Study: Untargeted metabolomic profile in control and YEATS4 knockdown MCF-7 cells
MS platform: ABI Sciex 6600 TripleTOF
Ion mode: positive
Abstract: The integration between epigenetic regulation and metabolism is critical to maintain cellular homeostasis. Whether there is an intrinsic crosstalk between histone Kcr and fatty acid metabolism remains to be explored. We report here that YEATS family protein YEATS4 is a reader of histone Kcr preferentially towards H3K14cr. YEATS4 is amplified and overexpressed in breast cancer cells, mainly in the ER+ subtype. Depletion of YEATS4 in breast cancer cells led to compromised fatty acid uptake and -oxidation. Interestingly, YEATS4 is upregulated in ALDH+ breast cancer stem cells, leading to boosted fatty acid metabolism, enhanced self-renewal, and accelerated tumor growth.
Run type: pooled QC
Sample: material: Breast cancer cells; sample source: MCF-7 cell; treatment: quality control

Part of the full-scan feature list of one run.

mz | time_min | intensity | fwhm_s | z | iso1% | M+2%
244.103 | 5.70 | 5.1e3 | 3 | - | - | -
436.247 | 5.70 | 4.1e3 | 5 | 1 | 24 | -
499.191 | 5.70 | 1.7e3 | 2 | - | - | -
953.411 | 5.70 | 1.6e3 | 3 | - | - | -
180.984 | 5.70 | 1.5e3 | 10 | - | - | -
138.070 | 5.71 | 7.2e3 | 4 | - | - | -
367.157 | 5.71 | 5.9e3 | 5 | 1 | 20 | -
931.428 | 5.71 | 4.0e3 | 4 | 1 | 47 | -
488.201 | 5.71 | 4.0e3 | 4 | - | - | -
96.057 | 5.71 | 2.1e3 | 3 | - | - | -
279.170 | 5.71 | 1.9e3 | 5 | - | - | -
317.681 | 5.71 | 1.6e3 | 5 | 2 | 37 | -
90.057 | 5.72 | 6.3e3 | 6 | - | - | -
721.308 | 5.72 | 1.6e3 | 3 | - | - | -
188.042 | 5.73 | 9.5e3 | 5 | - | - | -
197.109 | 5.73 | 8.6e3 | 3 | - | - | -
180.082 | 5.73 | 2.9e3 | 5 | - | - | -
210.024 | 5.73 | 2.1e3 | 5 | - | - | -
166.058 | 5.75 | 7.3e3 | 5 | - | - | -
110.074 | 5.75 | 6.9e3 | 8 | - | - | -
371.207 | 5.75 | 6.6e3 | 4 | 1 | 19 | -
283.113 | 5.75 | 3.3e3 | 3 | - | - | -
385.271 | 5.75 | 2.6e3 | 8 | 1 | 18 | -
345.238 | 5.75 | 2.0e3 | 5 | - | - | -
601.359 | 5.75 | 1.8e3 | 7 | 1 | 38 | -
375.250 | 5.75 | 1.7e3 | 5 | - | - | -
83.063 | 5.76 | 1.2e4 | 9 | - | - | -
149.028 | 5.76 | 5.6e3 | 8 | - | - | -
288.178 | 5.76 | 4.8e3 | 3 | - | - | -
854.051 | 5.76 | 3.3e3 | 3 | 3 | 114 | -
861.377 | 5.76 | 3.1e3 | 3 | 3 | 94 | -
279.105 | 5.76 | 2.4e3 | 4 | - | - | -
735.408 | 5.76 | 2.0e3 | 5 | 1 | 50 | -
402.111 | 5.76 | 1.9e3 | 3 | - | - | -
846.722 | 5.76 | 1.8e3 | 3 | - | - | -
380.127 | 5.76 | 1.7e3 | 3 | - | - | -
540.261 | 5.76 | 1.6e3 | 3 | - | - | -
948.969 | 5.76 | 1.6e3 | 3 | - | - | -
365.120 | 5.77 | 1.2e4 | 3 | - | - | -
744.317 | 5.77 | 7.9e3 | 3 | 2 | 67 | -
733.826 | 5.77 | 7.8e3 | 3 | - | - | -
497.178 | 5.77 | 7.5e3 | 3 | 2 | 48 | -
344.105 | 5.77 | 7.4e3 | 3 | - | - | -
971.371 | 5.77 | 7.1e3 | 3 | 1 | 44 | 17
263.085 | 5.77 | 6.7e3 | 4 | - | - | -
486.187 | 5.77 | 6.4e3 | 3 | - | - | -
136.066 | 5.77 | 4.9e3 | 7 | - | - | -
175.114 | 5.77 | 4.7e3 | 6 | - | - | -
440.192 | 5.77 | 3.9e3 | 3 | 1 | 20 | -
116.074 | 5.77 | 3.7e3 | 7 | - | - | -
297.128 | 5.77 | 3.5e3 | 3 | - | - | -
109.079 | 5.77 | 3.5e3 | 10 | - | - | -
734.328 | 5.77 | 3.2e3 | 3 | - | - | -
630.382 | 5.77 | 3.2e3 | 3 | 2 | 67 | -
70.067 | 5.77 | 3.1e3 | 6 | - | - | -
256.105 | 5.77 | 2.8e3 | 6 | - | - | -
381.095 | 5.77 | 2.8e3 | 2 | - | - | -
275.145 | 5.77 | 2.7e3 | 4 | - | - | -
289.060 | 5.77 | 2.6e3 | 6 | - | - | -
174.093 | 5.77 | 2.5e3 | 6 | - | - | -
157.066 | 5.77 | 2.2e3 | 4 | - | - | -
150.043 | 5.77 | 1.9e3 | 6 | - | - | -
250.997 | 5.77 | 1.9e3 | 3 | - | - | -
349.132 | 5.77 | 1.8e3 | 6 | - | - | -
418.209 | 5.77 | 1.8e3 | 4 | - | - | -
257.134 | 5.77 | 1.7e3 | 3 | - | - | -
258.119 | 5.77 | 1.7e3 | 7 | - | - | -
278.086 | 5.77 | 1.6e3 | 6 | - | - | -
310.188 | 5.77 | 1.5e3 | 6 | - | - | -
927.404 | 5.77 | 1.5e3 | 3 | - | - | -
192.081 | 5.79 | 6.3e3 | 9 | - | - | -
800.312 | 5.79 | 4.1e3 | 3 | - | - | -
405.215 | 5.79 | 3.5e3 | 3 | - | - | -
284.146 | 5.79 | 2.6e3 | 2 | - | - | -
249.063 | 5.79 | 2.4e3 | 5 | - | - | -
248.103 | 5.80 | 4.6e3 | 3 | - | - | -
398.221 | 5.80 | 1.5e3 | 3 | - | - | -
102.058 | 5.82 | 1.5e4 | 21 | 1 | 5 | -
611.193 | 5.82 | 8.4e3 | 3 | 2 | 49 | -
375.079 | 5.82 | 5.7e3 | 11 | - | - | -
457.207 | 5.82 | 3.9e3 | 4 | - | - | -
527.669 | 5.82 | 3.0e3 | 4 | - | - | -
505.177 | 5.82 | 2.7e3 | 6 | - | - | -
619.179 | 5.82 | 2.4e3 | 4 | 2 | 58 | -
535.151 | 5.82 | 2.1e3 | 7 | - | - | -
1031.341 | 5.83 | 1.5e4 | 4 | 1 | 37 | 13
477.180 | 5.83 | 1.1e4 | 3 | - | - | -
521.147 | 5.83 | 1.0e4 | 5 | - | - | -
337.122 | 5.83 | 9.0e3 | 4 | - | - | -
1025.322 | 5.83 | 8.4e3 | 4 | 1 | 40 | 22
857.265 | 5.83 | 8.1e3 | 4 | 1 | 37 | -
692.213 | 5.83 | 7.9e3 | 4 | 2 | 43 | -
499.164 | 5.83 | 6.6e3 | 4 | - | - | -
524.155 | 5.83 | 6.4e3 | 5 | 2 | 48 | -
608.187 | 5.83 | 5.7e3 | 4 | 2 | 46 | -
711.196 | 5.83 | 5.6e3 | 6 | 1 | 29 | 20
1199.399 | 5.83 | 5.5e3 | 3 | - | - | -
406.149 | 5.83 | 5.4e3 | 7 | 1 | 28 | -
776.243 | 5.83 | 5.0e3 | 4 | 2 | 67 | -
779.253 | 5.83 | 5.0e3 | 4 | 2 | 56 | -
252.105 | 5.83 | 5.0e3 | 6 | - | - | -
879.257 | 5.83 | 4.8e3 | 5 | 1 | 46 | -
673.228 | 5.83 | 4.3e3 | 5 | 1 | 48 | 25
129.661 | 5.83 | 4.1e3 | 4 | - | - | -
435.226 | 5.83 | 4.0e3 | 4 | - | - | -
860.272 | 5.83 | 3.7e3 | 4 | 1 | 46 | -
695.724 | 5.83 | 3.4e3 | 3 | - | - | -
1047.315 | 5.83 | 3.0e3 | 5 | 1 | 50 | -
315.138 | 5.83 | 2.9e3 | 5 | - | - | -
1193.381 | 5.83 | 2.9e3 | 3 | 1 | 61 | -
947.310 | 5.83 | 2.6e3 | 3 | 2 | 118 | -
112.043 | 5.83 | 2.6e3 | 3 | - | - | -
787.239 | 5.83 | 2.2e3 | 5 | 2 | 54 | -
863.781 | 5.83 | 2.0e3 | 3 | - | - | -
83.796 | 5.83 | 2.0e3 | 4 | - | - | -
146.637 | 5.83 | 2.0e3 | 6 | - | - | -
226.088 | 5.83 | 2.0e3 | 4 | - | - | -
616.171 | 5.83 | 2.0e3 | 4 | - | - | -
1009.339 | 5.83 | 1.8e3 | 4 | - | - | -
841.286 | 5.83 | 1.8e3 | 5 | 1 | 62 | -
871.266 | 5.83 | 1.8e3 | 3 | 2 | 57 | -
684.226 | 5.83 | 1.6e3 | 10 | - | - | -
689.204 | 5.84 | 1.2e4 | 5 | 1 | 32 | 11
353.089 | 5.84 | 8.4e3 | 6 | - | - | -
440.127 | 5.84 | 3.7e3 | 4 | 2 | 32 | -
505.169 | 5.84 | 3.3e3 | 7 | - | - | -
402.166 | 5.84 | 2.0e3 | 3 | - | - | -
605.175 | 5.84 | 1.6e3 | 6 | 2 | 49 | -
203.120 | 5.85 | 4.9e3 | 5 | - | - | -
700.202 | 5.85 | 2.0e3 | 5 | 2 | 69 | -
260.207 | 5.85 | 1.8e3 | 5 | - | - | -
873.238 | 5.85 | 1.5e3 | 8 | 1 | 53 | -
1041.298 | 5.85 | 1.5e3 | 4 | 1 | 64 | 42
543.137 | 5.86 | 8.7e3 | 10 | 1 | 20 | -
207.021 | 5.86 | 8.1e3 | 8 | - | - | -
185.038 | 5.86 | 7.7e3 | 10 | - | - | -
86.062 | 5.86 | 4.2e3 | 3 | - | - | -
522.148 | 5.86 | 2.5e3 | 10 | 1 | 30 | -
970.985 | 5.86 | 2.2e3 | 3 | 2 | 88 | -
705.179 | 5.86 | 2.1e3 | 7 | - | - | -
610.208 | 5.86 | 2.1e3 | 8 | - | - | -
167.027 | 5.86 | 1.8e3 | 10 | - | - | -
69.035 | 5.86 | 1.5e3 | 3 | - | - | -
92.101 | 5.87 | 1.3e4 | 3 | - | - | -
215.147 | 5.87 | 3.8e3 | 4 | - | - | -
331.222 | 5.87 | 3.8e3 | 4 | - | - | -
849.267 | 5.87 | 3.5e3 | 5 | 1 | 38 | -
155.047 | 5.87 | 2.9e3 | 4 | - | - | -
73.060 | 5.87 | 2.8e3 | 3 | - | - | -
290.078 | 5.87 | 2.7e3 | 5 | - | - | -
1017.324 | 5.87 | 2.3e3 | 5 | 1 | 55 | -
743.380 | 5.87 | 2.3e3 | 3 | 2 | 60 | -
675.187 | 5.87 | 1.9e3 | 4 | 1 | 38 | -
448.160 | 5.87 | 1.7e3 | 5 | - | - | -
256.109 | 5.87 | 1.5e3 | 11 | - | - | -
688.216 | 5.87 | 1.5e3 | 4 | 2 | 48 | -
258.120 | 5.88 | 1.2e4 | 3 | 1 | 9 | -
133.065 | 5.88 | 7.8e3 | 5 | 1 | 9 | -
513.146 | 5.88 | 6.2e3 | 5 | - | - | -
88.042 | 5.88 | 5.6e3 | 4 | - | - | -
681.207 | 5.88 | 5.0e3 | 5 | - | - | -
280.104 | 5.88 | 4.7e3 | 4 | - | - | -
345.089 | 5.88 | 3.5e3 | 3 | - | - | -
177.030 | 5.88 | 3.3e3 | 4 | - | - | -
318.076 | 5.88 | 1.5e3 | 5 | - | - | -
789.418 | 5.89 | 1.0e4 | 3 | 1 | 34 | 11
373.229 | 5.89 | 9.3e3 | 3 | 2 | 43 | -
479.241 | 5.89 | 9.0e3 | 3 | 2 | 40 | -
563.270 | 5.89 | 5.8e3 | 3 | 2 | 43 | -
262.137 | 5.89 | 3.9e3 | 5 | - | - | -
783.412 | 5.89 | 2.9e3 | 3 | 1 | 42 | -
571.258 | 5.89 | 2.7e3 | 3 | 2 | 43 | -
490.233 | 5.89 | 2.6e3 | 3 | - | - | -
574.260 | 5.89 | 2.5e3 | 3 | - | - | -
60.046 | 5.89 | 2.5e3 | 3 | - | - | -
690.375 | 5.89 | 2.5e3 | 3 | - | - | -
560.261 | 5.89 | 2.4e3 | 3 | 2 | 66 | -
679.382 | 5.89 | 2.2e3 | 3 | - | - | -
395.213 | 5.89 | 1.8e3 | 3 | - | - | -
957.475 | 5.89 | 1.8e3 | 3 | 1 | 54 | -
150.018 | 5.89 | 1.7e3 | 4 | - | - | -
392.203 | 5.89 | 1.6e3 | 3 | - | - | -
697.181 | 5.89 | 1.5e3 | 4 | - | - | -
310.125 | 5.90 | 4.9e3 | 8 | 1 | 17 | -
332.108 | 5.90 | 4.4e3 | 13 | 1 | 21 | -
274.103 | 5.90 | 4.0e3 | 6 | - | - | -
357.191 | 5.90 | 2.9e3 | 4 | 1 | 25 | -
906.518 | 5.90 | 2.8e3 | 4 | 1 | 49 | -
410.181 | 5.90 | 2.7e3 | 4 | - | - | -
213.105 | 5.90 | 2.3e3 | 4 | - | - | -
292.114 | 5.92 | 3.2e3 | 8 | 1 | 16 | -
341.196 | 5.92 | 3.2e3 | 5 | - | - | -
350.115 | 5.92 | 2.8e3 | 5 | - | - | -
98.073 | 5.92 | 1.5e3 | 35 | - | - | -
145.681 | 5.93 | 3.7e3 | 4 | - | - | -
247.139 | 5.93 | 3.3e3 | 4 | - | - | -
227.108 | 5.93 | 3.2e3 | 4 | - | - | -
187.113 | 5.93 | 2.1e3 | 5 | - | - | -
126.106 | 5.93 | 1.8e3 | 6 | - | - | -
288.239 | 5.94 | 3.3e3 | 6 | - | - | -
287.146 | 5.94 | 2.1e3 | 5 | - | - | -
132.080 | 5.95 | 4.6e3 | 8 | - | - | -
446.289 | 5.95 | 2.4e3 | 4 | - | - | -
175.125 | 5.95 | 2.4e3 | 3 | - | - | -
220.089 | 5.95 | 2.3e3 | 3 | - | - | -
354.091 | 5.95 | 2.3e3 | 11 | - | - | -
168.082 | 5.95 | 1.8e3 | 4 | - | - | -
330.215 | 5.95 | 1.5e3 | 4 | - | - | -
388.273 | 5.95 | 1.5e3 | 4 | - | - | -
389.229 | 5.96 | 5.6e3 | 4 | 1 | 19 | -
255.107 | 5.96 | 4.8e3 | 12 | - | - | -
212.108 | 5.96 | 4.2e3 | 4 | - | - | -
246.191 | 5.96 | 3.3e3 | 4 | - | - | -
327.179 | 5.96 | 1.9e3 | 4 | - | - | -
547.321 | 5.97 | 1.3e4 | 7 | 1 | 29 | 7
257.099 | 5.97 | 7.8e3 | 3 | - | - | -
190.124 | 5.97 | 3.2e3 | 4 | - | - | -
229.126 | 5.97 | 2.9e3 | 8 | - | - | -
173.098 | 5.97 | 2.7e3 | 7 | - | - | -
279.170 | 5.97 | 2.4e3 | 15 | - | - | -
123.059 | 5.99 | 6.9e3 | 13 | - | - | -
185.030 | 5.99 | 3.4e3 | 11 | - | - | -
176.134 | 5.99 | 2.3e3 | 4 | - | - | -
704.222 | 5.99 | 1.8e3 | 5 | - | - | -
277.107 | 5.99 | 1.6e3 | 5 | - | - | -
194.039 | 5.99 | 1.5e3 | 5 | - | - | -
295.108 | 5.99 | 1.5e3 | 4 | - | - | -
345.201 | 5.99 | 1.5e3 | 4 | - | - | -
439.161 | 5.99 | 1.5e3 | 4 | - | - | -
93.047 | 6.00 | 9.2e3 | 5 | 1 | 6 | -
81.047 | 6.00 | 4.3e3 | 6 | - | - | -
136.066 | 6.00 | 3.6e3 | 10 | - | - | -
250.996 | 6.00 | 1.7e3 | 8 | - | - | -
368.107 | 6.00 | 1.7e3 | 5 | - | - | -
364.131 | 6.00 | 1.5e3 | 3 | - | - | -
95.062 | 6.01 | 6.9e3 | 6 | - | - | -
82.054 | 6.01 | 4.4e3 | 6 | - | - | -
138.106 | 6.01 | 2.4e3 | 4 | - | - | -
227.111 | 6.01 | 2.4e3 | 3 | - | - | -
200.048 | 6.01 | 2.1e3 | 5 | - | - | -
422.122 | 6.01 | 1.8e3 | 14 | - | - | -
467.157 | 6.02 | 1.5e4 | 4 | 1 | 18 | -
483.130 | 6.02 | 7.9e3 | 3 | 1 | 15 | 11
816.476 | 6.02 | 6.3e3 | 4 | 2 | 59 | -
816.310 | 6.02 | 4.4e3 | 4 | 3 | 161 | -
230.088 | 6.02 | 2.7e3 | 3 | - | - | -
820.139 | 6.02 | 2.3e3 | 4 | 2 | 69 | -
984.167 | 6.02 | 2.2e3 | 4 | - | - | -
983.971 | 6.02 | 2.0e3 | 4 | - | - | -
252.154 | 6.02 | 1.8e3 | 3 | - | - | -
817.148 | 6.02 | 1.8e3 | 4 | - | - | -
819.974 | 6.02 | 1.7e3 | 3 | - | - | -
700.124 | 6.02 | 1.5e3 | 4 | - | - | -
101.062 | 6.04 | 1.0e4 | 3 | - | - | -
380.163 | 6.04 | 7.2e3 | 3 | - | - | -
457.162 | 6.04 | 5.4e3 | 3 | - | - | -
979.568 | 6.04 | 4.1e3 | 5 | - | - | -
100.079 | 6.04 | 3.6e3 | 3 | - | - | -
979.969 | 6.04 | 3.6e3 | 4 | - | - | -
979.771 | 6.04 | 3.3e3 | 4 | - | - | -
979.368 | 6.04 | 2.6e3 | 5 | - | - | -
816.145 | 6.04 | 1.8e3 | 3 | - | - | -
980.164 | 6.04 | 1.6e3 | 6 | - | - | -
317.157 | 6.04 | 1.5e3 | 7 | - | - | -
700.268 | 6.04 | 1.5e3 | 7 | - | - | -
714.277 | 6.05 | 6.0e3 | 2 | - | - | -
721.250 | 6.05 | 5.7e3 | 5 | - | - | -
873.334 | 6.05 | 4.0e3 | 3 | - | - | -
756.346 | 6.05 | 2.4e3 | 4 | 1 | 47 | -
492.693 | 6.05 | 1.5e3 | 4 | - | - | -
361.225 | 6.06 | 1.3e4 | 4 | - | - | -
283.120 | 6.06 | 1.2e4 | 6 | - | - | -
940.395 | 6.06 | 1.1e4 | 4 | 1 | 46 | -
98.978 | 6.06 | 8.6e3 | 26 | - | - | -
261.615 | 6.06 | 7.4e3 | 4 | - | - | -
963.390 | 6.06 | 5.4e3 | 3 | 1 | 51 | -
878.356 | 6.06 | 2.4e3 | 3 | - | - | -
620.211 | 6.06 | 2.4e3 | 3 | - | - | -
103.798 | 6.06 | 2.0e3 | 5 | - | - | -
443.144 | 6.06 | 1.6e3 | 4 | - | - | -
794.831 | 6.07 | 1.3e4 | 3 | - | - | -
356.091 | 6.07 | 1.2e4 | 3 | - | - | -
1029.467 | 6.07 | 1.2e4 | 3 | - | - | -
537.717 | 6.07 | 1.1e4 | 3 | - | - | -
417.254 | 6.07 | 1.0e4 | 3 | - | - | -
802.317 | 6.07 | 9.7e3 | 4 | 1 | 30 | -
654.774 | 6.07 | 8.3e3 | 3 | - | - | -
526.221 | 6.07 | 8.0e3 | 4 | 2 | 59 | -
618.236 | 6.07 | 7.7e3 | 3 | - | - | -
522.223 | 6.07 | 7.5e3 | 4 | - | - | -
125.002 | 6.07 | 6.6e3 | 4 | - | - | -
919.882 | 6.07 | 5.9e3 | 2 | 2 | 57 | -
541.228 | 6.07 | 5.7e3 | 3 | - | - | -
780.332 | 6.07 | 4.7e3 | 4 | - | - | -
875.857 | 6.07 | 4.6e3 | 2 | - | - | -
978.369 | 6.07 | 2.9e3 | 3 | - | - | -
747.299 | 6.07 | 2.3e3 | 4 | 2 | 70 | -
259.290 | 6.07 | 2.0e3 | 4 | - | - | -
399.365 | 6.07 | 1.6e3 | 3 | - | - | -
218.146 | 6.07 | 1.6e3 | 5 | - | - | -
613.214 | 6.07 | 1.6e3 | 4 | - | - | -
405.652 | 6.08 | 1.2e4 | 4 | 1 | 13 | -
922.891 | 6.08 | 8.7e3 | 3 | - | - | -
791.824 | 6.08 | 6.8e3 | 3 | - | - | -
673.763 | 6.08 | 6.0e3 | 4 | - | - | -
1068.421 | 6.08 | 4.8e3 | 3 | - | - | -
813.314 | 6.08 | 4.2e3 | 4 | - | - | -
1051.952 | 6.08 | 3.4e3 | 4 | - | - | -
930.870 | 6.08 | 3.3e3 | 2 | - | - | -
875.359 | 6.08 | 2.5e3 | 3 | - | - | -
306.100 | 6.08 | 2.4e3 | 4 | - | - | -
409.155 | 6.08 | 2.0e3 | 6 | - | - | -
269.103 | 6.08 | 2.0e3 | 4 | - | - | -
593.213 | 6.08 | 2.0e3 | 4 | 1 | 60 | -
897.322 | 6.08 | 2.0e3 | 5 | - | - | -
86.099 | 6.08 | 1.6e3 | 6 | - | - | -
938.365 | 6.08 | 1.6e3 | 2 | - | - | -
304.111 | 6.08 | 1.6e3 | 6 | - | - | -
874.338 | 6.08 | 1.6e3 | 4 | - | - | -
545.201 | 6.09 | 7.2e3 | 6 | - | - | -
663.265 | 6.09 | 6.6e3 | 3 | - | - | -
619.213 | 6.09 | 6.2e3 | 4 | - | - | -
898.311 | 6.09 | 5.1e3 | 4 | - | - | -
535.570 | 6.09 | 3.1e3 | 4 | - | - | -
340.116 | 6.09 | 2.6e3 | 4 | - | - | -
610.204 | 6.09 | 2.1e3 | 8 | 1 | 57 | -
664.258 | 6.09 | 1.6e3 | 5 | - | - | -
705.272 | 6.10 | 1.2e4 | 3 | - | - | -
641.194 | 6.10 | 9.9e3 | 6 | - | - | -
991.415 | 6.10 | 8.5e3 | 2 | - | - | -
962.386 | 6.10 | 7.4e3 | 5 | - | - | -
545.209 | 6.10 | 6.2e3 | 3 | - | - | -
969.421 | 6.10 | 5.2e3 | 2 | - | - | -
985.400 | 6.10 | 4.6e3 | 3 | - | - | -
669.769 | 6.10 | 2.9e3 | 4 | - | - | -
563.213 | 6.10 | 2.7e3 | 5 | - | - | -
820.331 | 6.10 | 2.7e3 | 4 | - | - | -
544.206 | 6.10 | 2.3e3 | 6 | - | - | -
906.297 | 6.10 | 2.0e3 | 3 | - | - | -
601.211 | 6.10 | 2.0e3 | 4 | - | - | -
355.088 | 6.10 | 1.6e3 | 5 | - | - | -
336.099 | 6.11 | 7.8e3 | 3 | 1 | 36 | -
404.147 | 6.11 | 6.2e3 | 8 | - | - | -
750.279 | 6.11 | 5.5e3 | 3 | 1 | 37 | 19
471.172 | 6.11 | 5.1e3 | 3 | - | - | -
266.104 | 6.11 | 4.4e3 | 4 | - | - | -
400.054 | 6.11 | 4.0e3 | 6 | - | - | -
306.103 | 6.11 | 2.0e3 | 6 | - | - | -
601.361 | 6.11 | 2.0e3 | 7 | - | - | -
367.212 | 6.11 | 1.6e3 | 10 | - | - | -
626.200 | 6.11 | 1.6e3 | 4 | - | - | -
405.158 | 6.11 | 1.6e3 | 3 | - | - | -
115.090 | 6.12 | 9.3e3 | 4 | - | - | -
384.077 | 6.12 | 8.6e3 | 6 | - | - | -
455.202 | 6.12 | 7.8e3 | 3 | - | - | -
220.076 | 6.12 | 6.9e3 | 3 | - | - | -
322.117 | 6.12 | 6.0e3 | 8 | - | - | -
189.093 | 6.12 | 4.5e3 | 9 | - | - | -
674.271 | 6.12 | 4.2e3 | 6 | - | - | -
386.136 | 6.12 | 3.7e3 | 4 | - | - | -
289.057 | 6.12 | 3.3e3 | 3 | - | - | -
383.085 | 6.12 | 3.0e3 | 6 | - | - | -
931.395 | 6.12 | 2.7e3 | 3 | - | - | -
237.000 | 6.12 | 2.7e3 | 8 | - | - | -
217.115 | 6.12 | 2.6e3 | 18 | - | - | -
310.189 | 6.12 | 2.6e3 | 10 | - | - | -
343.086 | 6.12 | 2.0e3 | 4 | - | - | -
505.189 | 6.12 | 2.0e3 | 3 | - | - | -
274.099 | 6.12 | 1.6e3 | 5 | - | - | -
71.953 | 6.12 | 1.6e3 | 32 | - | - | -
758.255 | 6.12 | 1.6e3 | 8 | - | - | -
448.161 | 6.13 | 1.2e4 | 4 | - | - | -
114.058 | 6.13 | 6.2e3 | 4 | - | - | -
367.079 | 6.13 | 5.5e3 | 16 | - | - | -
141.070 | 6.13 | 1.8e3 | 4 | - | - | -
402.110 | 6.13 | 1.8e3 | 3 | - | - | -
841.443 | 6.14 | 1.1e4 | 4 | 1 | 36 | 13
214.065 | 6.14 | 1.0e4 | 5 | - | - | -
149.028 | 6.14 | 6.6e3 | 20 | 1 | 18 | -
380.127 | 6.14 | 6.5e3 | 3 | - | - | -
116.073 | 6.14 | 6.0e3 | 4 | - | - | -
132.080 | 6.14 | 4.3e3 | 7 | - | - | -
385.145 | 6.14 | 4.0e3 | 4 | - | - | -
166.058 | 6.14 | 2.3e3 | 22 | - | - | -
266.124 | 6.14 | 2.1e3 | 3 | - | - | -
153.069 | 6.14 | 1.8e3 | 4 | - | - | -
128.074 | 6.14 | 1.7e3 | 3 | - | - | -
467.153 | 6.15 | 6.4e3 | 4 | - | - | -
517.148 | 6.15 | 6.4e3 | 2 | - | - | -
178.066 | 6.15 | 5.4e3 | 4 | - | - | -
101.073 | 6.15 | 4.8e3 | 11 | - | - | -
658.401 | 6.15 | 4.0e3 | 5 | - | - | -
724.272 | 6.15 | 3.4e3 | 3 | 1 | 33 | -
533.129 | 6.15 | 2.6e3 | 3 | - | - | -
351.128 | 6.15 | 2.4e3 | 11 | - | - | -
138.106 | 6.15 | 1.5e3 | 4 | - | - | -
429.260 | 6.16 | 5.8e3 | 5 | 1 | 25 | -
495.168 | 6.16 | 3.8e3 | 4 | - | - | -
140.006 | 6.16 | 3.8e3 | 19 | - | - | -
81.047 | 6.16 | 3.7e3 | 10 | - | - | -
